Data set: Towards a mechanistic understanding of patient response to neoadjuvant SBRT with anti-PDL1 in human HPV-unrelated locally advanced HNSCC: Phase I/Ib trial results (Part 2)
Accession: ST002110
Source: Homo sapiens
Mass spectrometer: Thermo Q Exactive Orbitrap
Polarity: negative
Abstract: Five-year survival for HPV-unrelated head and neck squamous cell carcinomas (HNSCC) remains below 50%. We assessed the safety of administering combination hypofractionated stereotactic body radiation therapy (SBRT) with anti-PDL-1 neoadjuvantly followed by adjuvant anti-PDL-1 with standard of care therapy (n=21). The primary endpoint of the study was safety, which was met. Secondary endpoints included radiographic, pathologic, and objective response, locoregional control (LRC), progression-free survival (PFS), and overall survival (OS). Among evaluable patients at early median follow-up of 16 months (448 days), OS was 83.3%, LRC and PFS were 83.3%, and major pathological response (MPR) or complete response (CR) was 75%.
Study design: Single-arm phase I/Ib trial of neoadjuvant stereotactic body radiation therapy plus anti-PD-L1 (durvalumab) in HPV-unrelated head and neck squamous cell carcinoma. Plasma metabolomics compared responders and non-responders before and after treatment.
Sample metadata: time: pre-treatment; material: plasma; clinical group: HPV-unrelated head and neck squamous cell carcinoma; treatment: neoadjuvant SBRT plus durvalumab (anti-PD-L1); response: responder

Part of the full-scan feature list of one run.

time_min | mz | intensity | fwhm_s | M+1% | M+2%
3.77 | 500.278 | 4.6e4 | 2 | - | -
3.77 | 275.055 | 4.3e4 | 4 | - | -
3.77 | 857.676 | 4.3e4 | 2 | 62 | -
3.77 | 130.943 | 3.9e4 | 1 | - | -
3.77 | 733.551 | 3.8e4 | 2 | - | -
3.77 | 236.971 | 3.7e4 | 1 | - | -
3.77 | 800.546 | 3.3e4 | 2 | - | -
3.77 | 540.367 | 3.1e4 | 2 | - | -
3.77 | 232.924 | 3.0e4 | 3 | - | -
3.77 | 745.551 | 3.0e4 | 2 | - | -
3.77 | 92.927 | 3.0e4 | 2 | - | -
3.77 | 787.597 | 2.9e4 | 2 | - | -
3.77 | 173.956 | 2.6e4 | 39 | - | -
3.77 | 843.658 | 2.6e4 | 2 | - | -
3.77 | 219.087 | 2.3e4 | 4 | - | -
3.77 | 166.061 | 2.2e4 | 5 | - | -
3.77 | 112.014 | 2.1e4 | 2 | - | -
3.77 | 273.135 | 2.0e4 | 2 | - | -
3.77 | 748.529 | 2.0e4 | 2 | - | -
3.77 | 861.551 | 1.9e4 | 2 | - | -
3.77 | 687.540 | 1.9e4 | 2 | - | -
3.78 | 72.992 | 1.7e5 | 3 | - | -
3.78 | 159.938 | 1.7e5 | 2 | - | -
3.78 | 160.934 | 1.4e5 | 2 | - | -
3.78 | 217.003 | 1.4e5 | 2 | - | -
3.78 | 100.003 | 1.2e5 | 2 | - | -
3.78 | 215.009 | 1.2e5 | 4 | - | -
3.78 | 197.901 | 1.2e5 | 1 | - | -
3.78 | 123.901 | 1.1e5 | 3 | - | -
3.78 | 234.975 | 1.1e5 | 1 | - | -
3.78 | 165.018 | 1.0e5 | 3 | - | -
3.78 | 201.025 | 9.8e4 | 2 | - | -
3.78 | 192.911 | 9.3e4 | 1 | - | -
3.78 | 210.930 | 8.4e4 | 1 | - | -
3.78 | 160.910 | 8.3e4 | 2 | - | -
3.78 | 211.921 | 7.8e4 | 7 | - | -
3.78 | 202.987 | 7.6e4 | 2 | - | -
3.78 | 131.070 | 7.5e4 | 4 | - | -
3.78 | 201.113 | 7.0e4 | 3 | - | -
3.78 | 253.809 | 6.2e4 | 5 | - | -
3.78 | 295.807 | 5.1e4 | 6 | - | -
3.78 | 135.970 | 4.8e4 | 2 | - | -
3.78 | 187.009 | 4.3e4 | 3 | - | -
3.78 | 554.347 | 3.8e4 | 4 | - | -
3.78 | 248.973 | 3.0e4 | 3 | - | -
3.78 | 217.108 | 2.1e4 | 8 | - | -
3.78 | 243.124 | 2.1e4 | 6 | - | -
3.78 | 241.144 | 1.5e5 | 2 | - | -
3.78 | 135.894 | 1.5e5 | 1 | - | -
3.78 | 73.028 | 1.4e5 | 18 | - | -
3.78 | 243.160 | 1.2e5 | 2 | - | -
3.78 | 174.953 | 1.0e5 | 4 | - | -
3.78 | 240.160 | 7.2e4 | 2 | - | -
3.78 | 132.899 | 7.1e4 | 3 | - | -
3.78 | 229.144 | 6.4e4 | 3 | - | -
3.78 | 215.128 | 5.4e4 | 2 | - | -
3.78 | 146.024 | 4.5e4 | 19 | - | -
3.78 | 315.181 | 3.7e4 | 2 | - | -
3.78 | 88.039 | 3.4e4 | 4 | - | -
3.78 | 171.019 | 3.2e4 | 10 | - | -
3.78 | 215.092 | 3.2e4 | 3 | - | -
3.78 | 245.139 | 2.8e4 | 5 | - | -
3.78 | 273.171 | 2.7e4 | 5 | - | -
3.78 | 231.123 | 2.6e4 | 7 | - | -
3.78 | 290.904 | 2.3e4 | 6 | - | -
3.78 | 167.020 | 2.2e4 | 10 | - | -
3.78 | 221.081 | 2.1e4 | 2 | - | -
3.78 | 183.102 | 2.0e4 | 5 | - | -
3.78 | 229.108 | 2.0e4 | 5 | - | -
3.78 | 227.128 | 2.0e4 | 2 | - | -
3.78 | 299.803 | 2.0e4 | 4 | - | -
3.78 | 213.185 | 1.6e4 | 14 | - | -
3.79 | 186.078 | 1.9e5 | 2 | - | -
3.79 | 144.056 | 1.8e5 | 2 | 15 | -
3.79 | 108.055 | 1.7e5 | 3 | - | -
3.79 | 242.176 | 1.7e5 | 2 | - | -
3.79 | 148.062 | 1.5e5 | 2 | - | -
3.79 | 138.066 | 1.4e5 | 3 | - | -
3.79 | 172.062 | 1.3e5 | 2 | - | -
3.79 | 213.089 | 1.3e5 | 2 | - | -
3.79 | 171.102 | 1.3e5 | 5 | - | -
3.79 | 175.062 | 1.2e5 | 3 | - | -
3.79 | 200.093 | 1.2e5 | 2 | - | -
3.79 | 198.078 | 1.2e5 | 2 | - | -
3.79 | 162.077 | 1.1e5 | 3 | - | -
3.79 | 177.077 | 1.1e5 | 2 | - | -
3.79 | 81.044 | 1.1e5 | 2 | - | -
3.79 | 162.066 | 1.1e5 | 2 | - | -
3.79 | 174.078 | 1.1e5 | 2 | - | -
3.79 | 131.035 | 9.5e4 | 2 | - | -
3.79 | 225.089 | 9.5e4 | 2 | - | -
3.79 | 215.104 | 9.3e4 | 2 | - | -
3.79 | 189.077 | 9.1e4 | 2 | - | -
3.79 | 133.039 | 8.9e4 | 3 | - | -
3.79 | 149.082 | 8.7e4 | 3 | - | -
3.79 | 188.093 | 8.7e4 | 3 | - | -
3.79 | 160.062 | 8.5e4 | 2 | - | -
3.79 | 227.105 | 8.5e4 | 2 | - | -
3.79 | 201.089 | 8.2e4 | 3 | - | -
3.79 | 185.082 | 8.2e4 | 2 | - | -
3.79 | 165.077 | 8.1e4 | 3 | - | -
3.79 | 158.071 | 7.5e4 | 2 | - | -
3.79 | 119.060 | 7.5e4 | 25 | - | -
3.79 | 237.089 | 7.3e4 | 1 | - | -
3.79 | 212.094 | 7.3e4 | 2 | - | -
3.79 | 156.056 | 6.2e4 | 2 | - | -
3.79 | 202.073 | 6.1e4 | 3 | - | -
3.79 | 184.062 | 6.1e4 | 2 | - | -
3.79 | 216.089 | 6.0e4 | 2 | - | -
3.79 | 94.040 | 5.9e4 | 2 | - | -
3.79 | 252.100 | 5.8e4 | 2 | - | -
3.79 | 183.067 | 5.7e4 | 2 | - | -
3.79 | 239.105 | 5.7e4 | 2 | - | -
3.79 | 187.061 | 5.7e4 | 3 | - | -
3.79 | 210.078 | 5.6e4 | 2 | - | -
3.79 | 161.046 | 5.2e4 | 2 | - | -
3.79 | 243.100 | 5.2e4 | 1 | - | -
3.79 | 569.366 | 5.1e4 | 6 | - | -
3.79 | 190.073 | 5.0e4 | 4 | - | -
3.79 | 80.024 | 5.0e4 | 2 | - | -
3.79 | 203.092 | 4.9e4 | 3 | - | -
3.79 | 160.050 | 4.8e4 | 2 | - | -
3.79 | 191.093 | 4.8e4 | 2 | - | -
3.79 | 187.073 | 4.8e4 | 2 | - | -
3.79 | 175.098 | 4.5e4 | 2 | - | -
3.79 | 185.117 | 4.3e4 | 4 | - | -
3.79 | 122.071 | 4.3e4 | 3 | - | -
3.79 | 199.073 | 4.3e4 | 1 | - | -
3.79 | 164.082 | 3.9e4 | 2 | - | -
3.79 | 130.086 | 3.8e4 | 6 | - | -
3.79 | 174.066 | 3.6e4 | 3 | - | -
3.79 | 192.077 | 3.2e4 | 3 | - | -
3.79 | 199.097 | 3.1e4 | 3 | - | -
3.79 | 203.128 | 2.9e4 | 5 | - | -
3.79 | 259.155 | 2.9e4 | 6 | - | -
3.79 | 257.176 | 2.5e4 | 4 | - | -
3.79 | 287.186 | 1.9e4 | 4 | - | -
3.80 | 283.191 | 1.3e5 | 2 | - | -
3.80 | 282.207 | 1.2e5 | 2 | - | -
3.80 | 173.117 | 1.1e5 | 4 | - | -
3.80 | 174.040 | 7.9e4 | 5 | - | -
3.80 | 145.086 | 4.7e4 | 5 | - | -
3.80 | 285.207 | 4.5e4 | 4 | - | -
3.80 | 293.176 | 4.3e4 | 2 | - | -
3.80 | 116.070 | 3.3e4 | 7 | - | -
3.80 | 199.133 | 3.2e4 | 4 | - | -
3.80 | 269.176 | 2.8e4 | 2 | - | -
3.80 | 270.208 | 2.8e4 | 2 | - | -
3.80 | 112.936 | 2.6e4 | 4 | - | -
3.80 | 271.192 | 2.4e4 | 5 | - | -
3.80 | 279.233 | 2.3e4 | 8 | - | -
3.80 | 253.217 | 2.0e4 | 9 | - | -
3.80 | 187.133 | 1.2e5 | 5 | - | -
3.80 | 154.946 | 1.1e5 | 7 | - | -
3.80 | 540.331 | 6.4e4 | 4 | 31 | -
3.80 | 156.996 | 6.3e4 | 4 | - | -
3.80 | 172.997 | 5.5e4 | 7 | - | -
3.80 | 964.483 | 4.6e4 | 2 | - | -
3.80 | 215.165 | 3.4e4 | 6 | - | -
3.80 | 526.315 | 3.3e4 | 5 | - | -
3.80 | 189.112 | 2.3e4 | 6 | - | -
3.81 | 158.892 | 1.1e5 | 2 | - | -
3.81 | 348.997 | 5.8e4 | 11 | - | -
3.82 | 568.362 | 1.9e5 | 7 | - | -
3.82 | 76.969 | 1.5e5 | 16 | - | -
3.82 | 98.954 | 3.5e4 | 5 | - | -
3.82 | 145.032 | 2.6e4 | 7 | - | -
3.82 | 162.888 | 2.3e4 | 3 | - | -
3.82 | 118.941 | 2.3e4 | 4 | - | -
3.82 | 221.066 | 2.2e4 | 8 | - | -
3.82 | 173.995 | 2.1e4 | 7 | - | -
3.82 | 227.165 | 2.1e4 | 4 | - | -
3.82 | 285.989 | 1.7e5 | 6 | - | -
3.82 | 347.003 | 1.6e5 | 14 | - | -
3.82 | 176.948 | 1.6e5 | 6 | - | -
3.82 | 580.326 | 1.2e5 | 4 | 28 | -
3.82 | 236.916 | 1.0e5 | 5 | - | -
3.82 | 376.226 | 6.0e4 | 5 | - | -
3.82 | 201.149 | 6.0e4 | 5 | - | -
3.82 | 231.160 | 4.5e4 | 6 | - | -
3.82 | 164.888 | 3.1e4 | 5 | - | -
3.82 | 202.902 | 3.0e4 | 13 | - | -
3.82 | 198.905 | 2.9e4 | 6 | - | -
3.82 | 558.333 | 2.9e4 | 5 | - | -
3.82 | 243.196 | 2.6e4 | 4 | - | -
3.82 | 307.958 | 2.4e4 | 7 | - | -
3.82 | 97.974 | 1.9e4 | 3 | - | -
3.82 | 350.210 | 1.9e4 | 5 | - | -
3.82 | 257.212 | 1.3e4 | 3 | - | -
3.83 | 238.911 | 1.1e5 | 4 | - | -
3.83 | 271.228 | 4.7e4 | 6 | - | -
3.83 | 204.903 | 4.2e4 | 19 | - | -
3.83 | 227.201 | 4.0e4 | 11 | - | -
3.83 | 217.144 | 3.9e4 | 6 | - | -
3.83 | 585.361 | 3.7e4 | 4 | - | -
3.83 | 245.176 | 2.7e4 | 6 | - | -
3.83 | 156.000 | 2.7e4 | 12 | - | -
3.83 | 171.047 | 2.4e4 | 4 | - | -
3.83 | 259.191 | 2.2e4 | 5 | - | -
3.83 | 763.560 | 2.1e4 | 6 | - | -
3.83 | 200.903 | 2.0e4 | 11 | - | -
3.83 | 93.000 | 2.0e4 | 13 | - | -
3.83 | 206.905 | 1.8e4 | 12 | - | -
3.83 | 173.496 | 1.8e4 | 8 | - | -
3.83 | 237.915 | 1.6e4 | 4 | - | -
3.83 | 203.904 | 1.6e4 | 7 | - | -
3.83 | 147.055 | 1.5e4 | 2 | - | -
3.83 | 437.267 | 1.4e4 | 4 | - | -
3.83 | 542.310 | 1.4e4 | 2 | - | -
3.83 | 640.292 | 1.4e4 | 3 | - | -
3.83 | 241.181 | 1.2e4 | 2 | - | -
3.84 | 171.138 | 9.6e4 | 5 | - | -
3.84 | 197.901 | 7.3e4 | 3 | - | -
3.84 | 274.879 | 6.5e4 | 4 | - | -
3.84 | 229.180 | 2.8e4 | 5 | - | -
3.84 | 201.904 | 2.6e4 | 16 | - | -
3.84 | 593.479 | 4.8e4 | 5 | 39 | -
3.84 | 299.044 | 3.2e4 | 10 | - | -
3.84 | 240.076 | 3.1e4 | 12 | - | -
3.84 | 240.907 | 2.9e4 | 5 | - | -
3.84 | 352.856 | 2.6e4 | 6 | - | -
3.84 | 287.223 | 2.5e4 | 5 | - | -
3.84 | 356.847 | 1.6e4 | 2 | - | -
3.84 | 605.365 | 1.5e4 | 4 | - | -
3.84 | 820.567 | 1.3e4 | 5 | - | -
3.84 | 262.819 | 1.3e4 | 8 | - | -
3.84 | 273.135 | 1.2e4 | 3 | - | -
3.84 | 244.931 | 1.1e4 | 5 | - | -
3.85 | 200.892 | 1.5e5 | 4 | - | -
3.85 | 584.357 | 1.2e5 | 5 | - | -
3.85 | 221.121 | 1.2e5 | 18 | - | -
3.85 | 178.944 | 1.0e5 | 6 | - | -
3.85 | 299.099 | 1.0e5 | 13 | - | -
3.85 | 199.896 | 8.0e4 | 3 | - | -
3.85 | 164.010 | 6.3e4 | 12 | - | -
3.85 | 278.870 | 5.8e4 | 4 | - | -
3.85 | 277.874 | 4.9e4 | 4 | - | -
3.85 | 242.872 | 4.6e4 | 20 | - | -
3.85 | 129.018 | 3.2e4 | 16 | - | -
3.85 | 269.212 | 2.5e4 | 7 | - | -
3.85 | 818.553 | 2.4e4 | 4 | 65 | -
3.85 | 346.055 | 2.1e4 | 11 | - | -
3.85 | 354.852 | 2.0e4 | 9 | - | -
3.85 | 99.970 | 1.8e4 | 7 | - | -
3.85 | 248.973 | 1.6e4 | 5 | - | -
3.85 | 521.420 | 1.2e4 | 4 | - | -
3.85 | 573.452 | 1.2e4 | 4 | - | -
3.86 | 133.013 | 3.9e4 | 10 | - | -
3.86 | 201.892 | 2.8e4 | 3 | - | -
3.86 | 138.018 | 2.4e4 | 13 | - | -
3.86 | 316.890 | 1.8e4 | 14 | - | -
3.86 | 108.038 | 1.2e4 | 3 | - | -
3.86 | 219.087 | 1.1e4 | 4 | - | -
3.86 | 378.241 | 1.8e5 | 5 | 20 | -
3.86 | 237.871 | 7.8e4 | 20 | - | -
3.86 | 185.154 | 2.7e4 | 12 | - | -
3.86 | 595.495 | 2.3e4 | 3 | - | -
3.86 | 264.952 | 1.3e4 | 12 | - | -
3.87 | 95.979 | 8.4e4 | 27 | - | -
3.87 | 604.362 | 5.0e4 | 5 | - | -
3.87 | 239.871 | 4.4e4 | 20 | - | -
3.87 | 606.341 | 3.1e4 | 5 | - | -
3.87 | 590.346 | 2.9e4 | 5 | - | -
3.87 | 118.898 | 2.4e4 | 12 | - | -
3.87 | 306.960 | 2.0e4 | 10 | - | -
3.87 | 380.257 | 1.9e4 | 9 | - | -
3.87 | 80.010 | 1.4e4 | 18 | - | -
3.87 | 152.082 | 1.3e4 | 21 | - | -
3.88 | 192.022 | 1.7e5 | 12 | - | -
3.88 | 329.030 | 1.2e5 | 15 | - | -
3.88 | 111.007 | 8.6e4 | 13 | - | -
3.88 | 234.872 | 7.1e4 | 20 | - | -
3.88 | 236.870 | 4.3e4 | 16 | - | -
3.88 | 173.008 | 3.9e4 | 11 | - | -
3.88 | 493.390 | 3.2e4 | 3 | - | -
3.88 | 505.988 | 2.1e4 | 27 | - | -
3.88 | 145.013 | 1.2e4 | 4 | - | -
3.88 | 184.985 | 1.2e4 | 12 | - | -
3.88 | 240.870 | 1.1e5 | 18 | - | -
3.88 | 238.870 | 7.9e4 | 17 | - | -
3.88 | 346.993 | 6.5e4 | 25 | - | -
3.88 | 162.019 | 1.8e4 | 20 | - | -
3.88 | 310.855 | 1.5e4 | 8 | - | -
3.88 | 246.939 | 1.2e4 | 2 | - | -
3.88 | 164.512 | 1.2e4 | 2 | - | -
3.88 | 178.883 | 1.1e4 | 4 | - | -
3.89 | 147.029 | 3.2e4 | 13 | - | -
3.90 | 202.928 | 1.6e4 | 7 | - | -
3.90 | 256.846 | 1.4e4 | 15 | - | -
3.90 | 78.958 | 1.6e5 | 13 | - | -
3.90 | 196.894 | 5.0e4 | 9 | - | -
3.90 | 143.914 | 3.6e4 | 10 | - | -
3.90 | 193.023 | 3.3e4 | 12 | - | -
3.90 | 330.033 | 1.7e4 | 10 | - | -
3.90 | 309.856 | 1.2e4 | 8 | - | -
3.90 | 222.124 | 9.7e3 | 6 | - | -
3.90 | 198.954 | 8.8e3 | 6 | - | -
3.92 | 171.910 | 2.3e4 | 8 | - | -
3.92 | 365.003 | 1.1e4 | 2 | - | -
3.92 | 177.040 | 9.8e3 | 4 | - | -
3.92 | 66.010 | 1.6e4 | 13 | - | -
3.93 | 161.099 | 4.6e4 | 11 | - | -
3.93 | 184.954 | 4.0e4 | 9 | - | -
3.93 | 199.170 | 3.5e4 | 13 | - | -
3.93 | 292.837 | 2.4e4 | 6 | - | -
3.93 | 98.965 | 1.3e4 | 11 | - | -
3.94 | 140.985 | 1.0e5 | 3 | - | -
3.94 | 294.993 | 2.4e4 | 7 | - | -
3.94 | 312.855 | 2.0e4 | 6 | - | -
3.94 | 176.935 | 2.0e4 | 12 | - | -
3.94 | 244.939 | 4.7e4 | 8 | - | -
3.94 | 200.949 | 3.0e4 | 10 | - | -
3.94 | 342.798 | 1.5e4 | 9 | - | -
3.94 | 299.958 | 1.5e4 | 10 | - | -
3.94 | 306.857 | 1.4e4 | 7 | - | -
3.94 | 149.060 | 1.1e4 | 2 | - | -
3.94 | 123.007 | 1.0e4 | 6 | - | -
3.94 | 236.887 | 9.0e3 | 6 | - | -
3.94 | 273.942 | 8.9e3 | 4 | - | -
3.95 | 217.853 | 7.8e4 | 10 | - | -
3.95 | 337.796 | 2.2e4 | 10 | - | -
3.95 | 349.005 | 1.4e4 | 13 | - | -
3.95 | 176.894 | 1.2e4 | 12 | - | -
3.95 | 208.934 | 1.1e4 | 8 | - | -
3.95 | 199.850 | 8.4e3 | 4 | - | -
3.96 | 294.831 | 1.9e5 | 6 | 27 | 11
3.96 | 214.859 | 3.3e4 | 10 | - | -
3.96 | 290.945 | 3.0e4 | 8 | - | -
3.96 | 156.959 | 2.1e4 | 8 | - | -
3.96 | 273.883 | 2.0e4 | 16 | - | -
3.96 | 334.797 | 1.8e4 | 10 | - | -
3.96 | 234.819 | 1.8e4 | 6 | - | -
3.96 | 632.172 | 1.4e4 | 8 | - | -
3.96 | 132.945 | 1.0e4 | 7 | - | -
3.96 | 201.112 | 9.7e3 | 3 | - | -
3.96 | 171.076 | 9.4e3 | 5 | - | -
3.96 | 66.016 | 7.6e4 | 19 | - | -
3.96 | 138.889 | 5.7e4 | 12 | - | -
3.96 | 174.946 | 4.0e4 | 28 | - | -
3.96 | 340.796 | 3.1e4 | 9 | - | -
3.96 | 207.105 | 2.5e4 | 20 | - | -
3.97 | 161.912 | 1.5e4 | 10 | - | -
3.97 | 344.999 | 1.3e4 | 13 | - | -
3.97 | 96.019 | 1.1e4 | 2 | - | -
3.98 | 272.883 | 7.8e4 | 17 | - | -
3.98 | 218.852 | 1.9e4 | 8 | - | -
3.98 | 351.012 | 8.1e3 | 4 | - | -
3.98 | 231.123 | 7.9e3 | 5 | - | -
3.98 | 196.909 | 3.5e4 | 21 | - | -
3.98 | 175.071 | 2.2e4 | 13 | - | -
3.98 | 110.969 | 9.1e3 | 11 | - | -
3.99 | 96.976 | 4.4e4 | 28 | - | -
3.99 | 136.897 | 3.9e4 | 6 | - | -
3.99 | 149.082 | 8.2e3 | 2 | - | -
3.99 | 150.055 | 8.1e3 | 4 | - | -
3.99 | 169.122 | 7.6e3 | 3 | - | -
4.00 | 339.796 | 1.8e4 | 8 | - | -
4.00 | 129.044 | 1.5e4 | 22 | - | -
4.00 | 232.978 | 1.2e4 | 24 | - | -
4.00 | 130.050 | 1.0e4 | 8 | - | -
4.00 | 163.889 | 8.9e3 | 5 | - | -
4.00 | 195.905 | 1.8e5 | 17 | - | -
4.00 | 338.795 | 2.2e4 | 10 | - | -
4.00 | 176.082 | 1.6e4 | 20 | - | -
4.00 | 336.795 | 1.5e4 | 8 | - | -
4.00 | 105.018 | 1.3e4 | 11 | - | -
4.00 | 177.902 | 9.8e3 | 3 | - | -
4.00 | 351.997 | 7.7e3 | 3 | - | -
4.01 | 149.060 | 8.5e3 | 4 | - | -
4.02 | 180.077 | 1.8e4 | 25 | - | -
4.02 | 131.035 | 1.1e5 | 17 | - | -
4.02 | 192.910 | 6.8e4 | 14 | - | -
4.02 | 115.005 | 5.3e4 | 27 | - | -
4.02 | 291.083 | 2.8e4 | 9 | - | -
4.02 | 117.044 | 2.7e4 | 22 | - | -
4.02 | 158.046 | 2.0e4 | 19 | - | -
4.02 | 219.088 | 1.2e4 | 20 | - | -
4.02 | 230.104 | 1.1e4 | 3 | - | -
4.02 | 237.089 | 9.2e3 | 5 | - | -
4.02 | 239.104 | 9.0e3 | 8 | - | -
4.02 | 160.070 | 8.4e3 | 3 | - | -
4.02 | 158.054 | 8.1e3 | 4 | - | -
4.03 | 426.022 | 3.1e4 | 29 | - | -
4.04 | 154.927 | 1.7e4 | 18 | - | -
4.04 | 124.058 | 1.5e4 | 19 | - | -
4.04 | 97.028 | 1.0e4 | 12 | - | -
4.04 | 184.874 | 9.0e3 | 5 | - | -
4.04 | 100.984 | 9.7e4 | 21 | - | -
4.04 | 115.989 | 1.7e4 | 27 | - | -
4.04 | 188.057 | 1.6e4 | 12 | - | -
4.04 | 108.038 | 1.4e4 | 14 | - | -
4.04 | 160.062 | 1.3e4 | 12 | - | -
4.04 | 155.035 | 1.3e4 | 9 | - | -
4.04 | 196.062 | 1.3e4 | 14 | - | -
4.04 | 151.069 | 1.2e4 | 12 | - | -
4.04 | 172.070 | 1.2e4 | 11 | - | -
4.04 | 141.984 | 1.0e4 | 6 | - | -
4.06 | 215.093 | 1.0e4 | 6 | - | -
4.07 | 108.044 | 2.1e4 | 25 | - | -
4.07 | 164.977 | 1.8e4 | 8 | - | -
